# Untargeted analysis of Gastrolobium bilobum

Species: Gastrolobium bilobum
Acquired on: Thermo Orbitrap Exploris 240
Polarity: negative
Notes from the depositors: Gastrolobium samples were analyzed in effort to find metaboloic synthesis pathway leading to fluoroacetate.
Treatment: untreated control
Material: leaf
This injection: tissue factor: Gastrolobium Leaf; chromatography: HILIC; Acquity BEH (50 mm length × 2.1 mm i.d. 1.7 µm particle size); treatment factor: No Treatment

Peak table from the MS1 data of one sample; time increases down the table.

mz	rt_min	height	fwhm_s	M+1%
305.8851	2.28	8.2e4	3	-
227.0592	2.28	7.9e4	2	-
260.9593	2.28	6.7e4	1	-
331.9478	2.28	5.5e4	1	-
198.9178	2.28	5.5e4	2	-
157.8719	2.28	5.5e4	1	-
263.0173	2.28	5.2e4	1	-
142.9445	2.28	4.7e4	2	-
233.9299	2.29	4.8e5	1	7
237.8976	2.29	1.8e5	1	-
142.9751	2.29	9.8e4	3	-
388.8755	2.29	6.2e4	2	-
466.8015	2.29	5.3e4	1	-
159.8869	2.29	9.3e4	3	-
294.8713	2.29	8.9e4	2	-
360.8810	2.29	6.7e4	1	-
161.8846	2.29	5.5e4	4	-
318.8539	2.29	5.1e4	2	-
161.0455	2.29	4.7e4	3	-
316.8534	2.29	8.5e4	2	-
200.9863	2.29	5.3e4	2	-
296.8721	2.29	5.2e4	1	-
218.9653	2.30	1.2e5	4	-
227.0547	2.30	6.9e4	6	-
220.9624	2.30	6.0e4	3	-
196.8945	2.30	1.7e5	3	-
264.8819	2.30	1.1e5	3	-
346.9784	2.30	8.3e4	6	-
198.8948	2.30	7.1e4	4	-
254.9266	2.30	5.5e4	2	-
242.8999	2.30	5.4e4	4	-
332.8695	2.31	7.5e4	3	-
146.9659	2.31	2.4e5	2	-
182.9792	2.31	8.3e4	1	-
266.8823	2.31	6.9e4	4	-
197.9632	2.31	5.0e4	2	-
252.0392	2.32	6.8e4	2	-
168.9894	2.32	4.7e4	11	-
255.9874	2.32	8.1e4	2	-
326.9035	2.32	7.0e4	2	-
240.8707	2.32	5.6e4	1	-
274.0214	2.32	5.3e4	1	-
257.9830	2.32	5.1e4	2	-
248.9598	2.32	4.9e4	1	-
375.0522	2.32	1.6e5	2	-
68.9959	2.32	9.7e4	1	-
253.9869	2.32	6.0e4	1	-
338.8593	2.32	5.7e4	2	-
234.8722	2.32	4.8e4	1	-
276.0338	2.33	7.6e4	3	-
180.8998	2.33	6.7e4	2	-
251.9606	2.33	1.2e5	1	-
336.8588	2.33	5.8e4	1	-
135.0299	2.33	5.6e4	2	-
260.9163	2.33	5.0e4	3	-
203.0197	2.33	4.8e4	1	-
309.0793	2.33	1.0e5	2	-
253.9585	2.33	8.3e4	1	-
193.0603	2.33	5.4e4	3	-
271.0814	2.33	1.4e5	2	-
182.9992	2.33	1.1e5	6	-
293.0633	2.33	8.8e4	1	-
209.0667	2.34	5.9e5	2	-
89.0244	2.34	5.3e5	6	-
222.0496	2.34	1.5e5	2	-
163.0612	2.34	9.1e4	2	-
447.1407	2.34	8.6e4	1	-
193.0354	2.34	7.8e4	2	-
228.0643	2.34	7.2e4	5	-
219.0146	2.34	7.0e4	2	-
146.0347	2.34	6.3e4	5	-
149.0456	2.34	3.2e5	2	-
393.2216	2.34	3.2e5	1	17
219.1098	2.34	1.8e5	1	-
174.1015	2.34	1.3e5	1	-
99.0088	2.34	8.1e4	1	-
131.0826	2.34	5.6e5	1	8
347.2161	2.34	4.3e5	1	9
567.3332	2.34	3.0e5	1	32
369.1982	2.34	1.4e5	1	-
521.3276	2.34	1.2e5	1	-
415.2036	2.34	9.7e4	1	-
445.1929	2.34	8.4e4	1	-
449.1413	2.34	6.6e4	1	-
228.9791	2.34	5.2e4	1	-
233.0279	2.34	5.2e4	1	-
241.0919	2.34	5.6e5	1	-
319.0347	2.34	2.3e5	1	-
156.0779	2.34	1.2e5	1	-
273.0292	2.34	9.0e4	1	-
229.0090	2.34	6.1e4	1	-
239.0398	2.34	5.2e4	1	-
259.0436	2.35	1.6e5	1	-
387.0221	2.35	8.3e4	2	-
323.0305	2.35	7.2e4	2	-
129.9758	2.35	1.4e5	1	-
321.0351	2.35	1.3e5	2	-
68.9960	2.35	1.0e5	2	-
180.9731	2.35	9.1e4	1	-
275.0297	2.35	8.4e4	2	-
389.0226	2.35	6.3e4	1	-
146.9660	2.36	1.6e5	1	-
100.9049	2.36	6.5e4	1	-
173.9263	2.36	7.5e4	2	-
211.9145	2.36	9.8e4	2	-
325.1843	2.36	4.8e4	2	-
159.8939	2.36	4.7e4	2	-
144.9433	2.36	4.7e4	3	-
135.0425	2.36	4.7e4	5	-
235.9261	2.36	3.8e5	2	-
209.9190	2.36	2.4e5	1	-
344.8510	2.36	1.6e5	1	-
285.9086	2.36	1.5e5	1	-
239.9030	2.36	9.2e4	2	-
357.8497	2.36	9.2e4	1	-
225.8974	2.36	6.4e4	1	-
492.7821	2.36	5.7e4	1	-
240.8709	2.36	5.5e4	5	-
102.9335	2.37	2.3e5	2	-
148.9390	2.37	2.3e5	2	-
488.7888	2.37	1.3e5	1	-
490.7851	2.37	1.1e5	1	-
150.9345	2.37	1.0e5	2	-
104.9290	2.37	9.2e4	2	-
196.9219	2.37	9.1e4	2	-
163.9136	2.37	7.1e4	2	-
150.9164	2.37	6.8e4	1	-
257.9134	2.37	6.7e4	1	-
390.8400	2.37	6.6e4	2	-
392.8371	2.37	6.4e4	2	-
311.1687	2.37	6.4e4	2	-
207.9311	2.37	5.1e4	1	-
330.8292	2.37	4.8e4	2	-
144.8944	2.37	4.7e4	8	-
338.8591	2.37	3.9e5	2	-
130.9397	2.37	1.2e5	2	-
190.8883	2.37	1.1e5	3	-
335.8912	2.37	9.4e4	1	-
359.8452	2.37	6.9e4	1	-
262.9118	2.37	6.6e4	3	-
227.0601	2.37	6.3e4	4	-
275.8798	2.37	5.4e4	2	-
486.7895	2.37	9.7e4	2	-
410.8424	2.37	8.3e4	2	-
198.8948	2.37	6.4e4	3	-
226.9092	2.37	5.7e4	2	-
206.9726	2.37	4.9e4	2	-
408.8465	2.37	1.0e5	2	-
165.9292	2.37	6.1e4	2	-
351.8676	2.38	6.2e4	2	-
346.8496	2.38	5.1e4	1	-
260.9163	2.38	1.5e5	4	-
388.8416	2.38	8.5e4	2	-
266.8823	2.38	4.9e4	3	-
159.8868	2.38	1.0e5	13	-
193.9268	2.38	6.4e4	1	-
406.8466	2.39	8.3e4	2	-
100.9050	2.39	7.4e4	3	-
328.9038	2.39	9.3e4	4	-
299.9191	2.39	8.2e4	4	-
113.9889	2.40	1.2e5	10	-
66.0098	2.40	9.3e4	2	-
224.8034	2.40	5.6e4	5	-
259.0435	2.40	4.8e4	4	-
227.0563	2.40	7.4e4	3	-
396.8914	2.41	5.0e4	4	-
164.9570	2.41	8.0e4	4	-
238.8701	2.41	4.8e4	5	-
182.9776	2.42	1.1e5	7	-
248.9604	2.42	8.1e4	4	-
228.9792	2.42	5.7e4	3	-
138.8601	2.42	9.9e4	5	-
260.0888	2.42	9.5e4	1	-
155.8742	2.42	8.3e4	4	-
229.0090	2.42	6.1e4	7	-
197.9631	2.42	2.2e5	5	-
247.9600	2.42	5.4e4	5	-
157.8719	2.43	5.4e4	3	-
276.0337	2.43	4.8e4	3	-
136.8631	2.43	5.1e5	5	-
182.9991	2.43	1.2e5	2	-
68.0016	2.43	1.1e5	1	-
234.7615	2.43	5.5e4	4	-
264.8819	2.44	6.1e4	5	-
474.8345	2.44	5.3e4	1	-
394.8907	2.44	1.4e5	5	-
326.9034	2.44	2.5e5	5	-
210.8841	2.44	6.0e4	7	-
230.7663	2.44	5.0e4	3	-
232.7639	2.45	7.3e4	4	-
145.9418	2.45	6.8e4	3	-
257.9191	2.45	5.3e4	2	-
129.9758	2.45	1.8e5	6	-
476.7762	2.45	4.7e4	2	-
189.9315	2.45	1.9e5	3	-
404.8462	2.45	1.2e5	3	-
349.8670	2.45	8.9e4	2	-
191.9321	2.45	7.4e4	4	-
472.8336	2.46	1.2e5	4	-
242.9435	2.46	7.6e4	4	-
482.7894	2.46	5.0e4	2	-
333.0593	2.46	4.0e5	1	-
258.9159	2.46	3.5e5	5	-
68.9960	2.46	1.0e5	7	-
196.8943	2.46	7.1e4	5	-
388.8739	2.46	4.7e4	3	-
320.8866	2.47	9.9e4	3	-
340.8357	2.47	8.0e4	3	-
408.8232	2.47	7.7e4	2	-
386.8412	2.47	2.6e5	3	-
376.8125	2.47	5.6e4	2	-
195.8945	2.47	4.8e4	2	-
335.8620	2.47	1.0e5	2	-
334.8634	2.47	8.8e4	2	-
248.8871	2.47	5.2e4	3	-
197.8898	2.47	5.5e5	2	-
172.8678	2.47	3.4e5	4	-
182.8967	2.47	3.1e5	3	-
326.8300	2.47	2.7e5	2	-
128.8781	2.47	8.9e4	3	-
294.9533	2.47	6.2e4	1	-
192.8903	2.47	5.0e4	3	-
384.8457	2.47	4.9e4	2	-
226.9660	2.48	3.4e5	1	14
136.9098	2.48	3.0e5	2	-
126.8810	2.48	1.1e5	4	-
162.8934	2.48	9.2e4	1	-
142.8966	2.48	8.8e4	4	-
138.9069	2.48	8.6e4	4	-
353.8487	2.48	6.2e4	1	-
108.9356	2.48	6.1e4	2	-
112.0152	2.48	5.1e4	20	-
191.9284	2.48	5.0e4	2	-
302.9136	2.48	1.4e5	1	-
303.9124	2.48	1.1e5	1	-
100.9048	2.48	7.6e4	1	-
288.9366	2.48	7.5e4	1	-
187.8888	2.48	7.4e4	1	-
328.8274	2.48	7.1e4	2	-
227.0538	2.48	5.7e4	3	-
229.8742	2.48	5.7e4	1	-
246.9597	2.48	5.5e4	1	-
178.9043	2.48	5.5e4	3	-
276.9139	2.48	5.5e4	1	-
227.8943	2.48	5.3e4	1	-
316.8012	2.48	5.1e4	1	-
207.9186	2.48	6.2e5	2	-
294.8801	2.48	4.9e5	1	19
289.9491	2.48	3.1e5	1	31
285.9087	2.48	1.6e5	1	-
354.8914	2.48	1.5e5	1	-
130.9836	2.48	1.4e5	2	-
225.8973	2.48	1.4e5	1	-
372.8962	2.48	1.2e5	1	-
190.8883	2.48	1.0e5	2	-
239.9030	2.48	9.0e4	1	-
386.9395	2.48	8.6e4	1	-
337.8611	2.48	7.0e4	3	-
440.8834	2.48	6.3e4	1	-
256.9550	2.48	5.5e4	2	-
235.9260	2.48	4.2e5	1	-
321.8990	2.48	3.2e5	1	20
98.9068	2.48	2.3e5	9	-
418.8892	2.48	2.0e5	1	28
450.8388	2.48	1.1e5	1	-
175.9688	2.48	1.1e5	1	-
206.9726	2.48	1.1e5	2	-
340.9462	2.48	9.2e4	1	-
335.8910	2.48	7.4e4	1	-
184.8898	2.48	6.6e4	2	-
257.9135	2.48	5.9e4	1	-
170.8708	2.49	4.7e5	3	-
199.8868	2.49	2.0e5	2	-
182.9990	2.49	1.1e5	2	-
153.9000	2.49	1.1e5	2	-
275.8797	2.49	8.6e4	1	-
308.8637	2.49	6.1e4	1	-
224.9087	2.49	1.8e5	2	-
214.8799	2.49	8.1e4	1	-
188.8876	2.49	6.8e4	2	-
187.8610	2.49	2.0e5	2	-
189.8581	2.49	1.7e5	3	-
218.9653	2.49	2.2e5	1	-
210.9403	2.49	1.2e5	1	-
296.9815	2.50	4.9e5	3	-
216.9094	2.50	2.1e5	1	-
164.9350	2.50	6.2e4	1	-
368.7965	2.50	5.4e4	1	-
195.9268	2.50	6.0e5	1	-
196.9315	2.50	5.6e5	1	-
98.9559	2.50	5.6e5	1	-
320.8277	2.50	5.2e5	1	-
280.9560	2.50	5.1e5	1	-
317.8281	2.50	3.3e5	1	-
187.9418	2.50	3.3e5	1	-
346.8142	2.50	2.2e5	1	-
316.8272	2.50	2.0e5	1	-
314.8644	2.50	1.8e5	1	-
229.9372	2.50	1.6e5	1	-
237.8881	2.50	1.2e5	1	-
346.9784	2.50	1.2e5	2	-
262.9024	2.50	1.1e5	1	-
294.8523	2.50	9.4e4	1	-
314.8767	2.50	7.1e4	1	-
176.9336	2.50	6.3e4	1	-
318.8270	2.50	4.9e5	1	-
319.8282	2.50	3.3e5	1	-
322.8304	2.50	2.3e5	1	-
239.8508	2.50	8.7e4	1	-
220.9623	2.50	7.5e4	2	-
200.9865	2.50	5.8e4	1	-
227.0589	2.50	9.9e4	3	-
138.8602	2.50	8.0e4	8	-
232.9225	2.50	6.5e4	2	-
270.8289	2.50	5.1e4	1	-
310.8654	2.51	1.0e5	2	-
240.8708	2.51	6.9e4	2	-
187.8610	2.51	3.1e5	4	-
189.8581	2.51	2.0e5	3	-
160.8420	2.51	1.6e5	17	-
265.8506	2.51	4.7e4	1	-
161.8846	2.51	8.6e4	2	-
239.9031	2.51	7.7e4	3	-
335.8910	2.51	5.2e4	22	-
224.9087	2.51	2.0e5	4	-
214.8799	2.51	1.3e5	2	-
188.8877	2.51	6.5e4	5	-
100.9049	2.51	5.8e4	1	-
199.8868	2.52	2.3e5	7	-
228.9792	2.52	5.8e4	2	-
126.8809	2.52	1.5e5	1	-
184.8897	2.52	5.9e4	5	-
264.8724	2.52	8.4e4	3	-
372.8965	2.52	6.8e4	3	-
224.8034	2.52	6.1e4	6	-
195.8946	2.52	5.1e4	5	-
304.9087	2.53	5.0e5	4	-
102.9488	2.53	1.5e5	11	-
162.8934	2.53	8.0e4	2	-
192.8904	2.53	5.0e4	11	-
294.8801	2.53	1.2e5	6	-
189.8890	2.53	5.4e4	2	-
207.9186	2.53	5.8e5	17	-
306.9069	2.53	7.3e4	4	-
108.9355	2.53	6.3e4	2	-
168.8755	2.53	5.5e4	2	-
305.9101	2.53	1.1e5	4	-
272.9590	2.53	1.0e5	3	-
227.0543	2.53	6.6e4	4	-
296.8772	2.53	6.5e4	5	-
534.8044	2.54	5.6e4	1	-
68.9960	2.54	1.1e5	5	-
321.8991	2.54	9.1e4	2	-
354.8913	2.54	7.6e4	3	-
155.8971	2.54	5.0e4	5	-
163.9288	2.54	1.3e5	7	-
404.8463	2.54	9.4e4	3	-
340.8357	2.54	8.6e4	2	-
205.9233	2.54	4.8e4	4	-
79.0176	2.54	4.7e4	2	-
153.9000	2.55	1.5e5	7	-
226.9660	2.55	1.4e5	4	-
326.9034	2.55	1.2e5	2	-
338.8595	2.55	8.6e4	2	-
472.8334	2.55	7.1e4	4	-
100.9049	2.55	6.1e4	3	-
394.8907	2.55	5.7e4	5	-
191.9284	2.55	5.3e4	1	-
93.0206	2.55	1.7e5	1	-
187.8887	2.55	6.5e4	17	-
386.8412	2.55	2.5e5	5	-
376.8124	2.55	5.7e4	6	-
190.8425	2.55	4.7e4	4	-
182.9988	2.56	1.1e5	1	-
227.0574	2.56	6.8e4	2	-
307.8560	2.56	6.2e4	5	-
349.8674	2.56	5.0e4	4	-
353.8489	2.56	9.0e4	5	-
326.8301	2.56	3.5e5	9	-
298.8351	2.56	4.9e4	7	-
182.8967	2.57	3.6e5	18	-
136.9098	2.57	3.4e5	17	-
128.8781	2.57	1.4e5	4	-
178.9043	2.57	9.0e4	6	-
144.8945	2.57	6.4e4	6	-
138.9069	2.58	1.2e5	12	-
91.0243	2.58	6.2e4	3	-
229.0090	2.58	6.0e4	2	-
288.9366	2.58	1.5e5	6	-
318.8909	2.59	7.2e4	4	-
100.9048	2.59	6.8e4	1	-
164.8361	2.59	5.5e4	4	-
68.9960	2.59	1.1e5	3	-
182.9991	2.59	1.0e5	3	-
98.9068	2.59	2.3e5	20	-
227.0588	2.60	6.5e4	1	-
108.9356	2.60	6.2e4	14	-
318.7983	2.60	5.0e4	7	-
91.0110	2.60	8.1e4	2	-
102.9021	2.61	5.4e4	13	-
